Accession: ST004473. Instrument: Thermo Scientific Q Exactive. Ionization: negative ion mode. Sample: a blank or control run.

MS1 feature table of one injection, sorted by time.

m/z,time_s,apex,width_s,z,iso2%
522.012,1059,4.3e5,2,-,-
633.537,1059,4.3e5,3,-,-
808.983,1059,3.7e5,6,-,-
841.470,1059,3.4e5,5,-,-
463.969,1059,3.3e5,2,-,-
546.474,1059,3.0e5,1,-,-
905.014,1059,1.7e5,2,-,-
879.501,1059,1.6e5,4,-,-
224.130,1059,1.5e5,3,-,-
388.273,1059,1.3e5,2,-,-
674.037,1060,9.6e5,5,-,-
858.010,1060,6.9e5,2,-,-
838.544,1060,6.6e5,5,-,-
628.477,1060,6.5e5,6,-,-
799.968,1060,6.5e5,11,-,-
653.504,1060,4.0e5,7,-,-
602.977,1060,3.9e5,2,-,-
139.727,1060,3.7e5,3,-,-
621.009,1060,3.6e5,2,-,-
887.031,1060,3.3e5,4,-,-
103.040,1060,3.0e5,2,-,-
606.971,1060,2.8e5,2,-,-
703.013,1060,2.8e5,5,-,-
283.961,1060,1.6e5,3,-,-
952.493,1060,1.5e5,2,-,-
796.960,1060,6.5e5,7,-,-
779.961,1060,3.3e5,2,-,-
282.975,1060,1.8e5,2,-,-
223.916,1060,1.5e5,2,-,-
891.526,1060,8.1e5,3,-,-
797.542,1060,5.5e5,4,-,-
741.005,1060,5.4e5,12,-,-
386.739,1060,4.9e5,17,-,-
757.043,1060,3.8e5,4,-,-
845.465,1060,3.8e5,2,-,-
210.000,1060,3.5e5,8,-,-
911.494,1060,3.0e5,5,-,-
673.972,1060,2.9e5,4,-,-
759.968,1060,1.5e5,2,-,-
227.005,1060,1.2e5,3,-,-
78.959,1061,9.2e5,8,-,-
429.024,1061,6.8e5,2,-,-
781.003,1061,5.9e5,4,-,-
493.492,1061,5.1e5,6,-,-
810.025,1061,5.0e5,5,-,-
823.011,1061,4.0e5,5,-,-
892.027,1061,3.5e5,6,-,-
963.974,1061,3.1e5,3,-,-
996.987,1061,2.9e5,2,-,-
468.708,1061,8.0e5,3,-,-
687.020,1061,6.3e5,6,-,-
777.010,1061,4.8e5,2,-,-
829.489,1061,4.7e5,2,-,-
920.547,1061,4.3e5,2,-,-
712.963,1061,3.6e5,2,-,-
486.982,1061,3.5e5,1,-,-
469.413,1061,3.2e5,3,-,-
344.811,1061,1.8e5,5,-,-
691.186,1061,1.7e5,17,-,-
387.787,1061,1.2e5,2,-,-
82.003,1061,8.4e5,8,-,-
554.490,1061,4.7e5,2,-,-
550.619,1061,4.3e5,4,-,-
973.528,1061,4.3e5,5,-,-
643.979,1061,4.1e5,5,-,-
673.995,1061,3.4e5,2,-,-
645.476,1061,3.4e5,6,-,-
886.466,1061,3.4e5,7,-,-
985.509,1061,3.0e5,2,-,-
682.025,1061,2.9e5,3,-,-
710.980,1061,1.7e5,3,-,-
805.528,1061,1.6e5,2,-,-
541.979,1061,6.9e5,2,-,-
717.016,1061,4.6e5,9,-,-
362.982,1061,4.2e5,2,-,-
940.012,1061,3.4e5,5,-,-
262.876,1061,3.0e5,4,-,-
932.527,1062,6.0e5,3,-,-
747.488,1062,4.6e5,3,-,-
846.030,1062,4.1e5,5,-,-
142.322,1062,3.9e5,4,-,-
447.967,1062,2.9e5,3,-,-
305.856,1062,2.3e5,4,-,-
833.485,1062,7.2e5,3,-,-
863.006,1062,6.1e5,7,-,-
183.014,1062,3.1e5,2,-,-
306.197,1062,2.1e5,5,-,-
125.993,1062,2.0e5,2,-,-
99.038,1062,1.8e5,5,-,-
97.027,1062,1.7e5,6,-,-
307.997,1062,1.6e5,5,-,-
224.130,1062,1.3e5,4,-,-
986.010,1062,9.6e5,16,-,-
469.351,1062,7.9e5,3,-,-
944.508,1062,5.9e5,9,-,-
595.492,1062,3.9e5,5,-,-
736.009,1062,3.5e5,3,-,-
305.226,1063,8.2e5,35,-,-
715.539,1063,6.5e5,9,-,-
576.998,1063,5.0e5,7,-,-
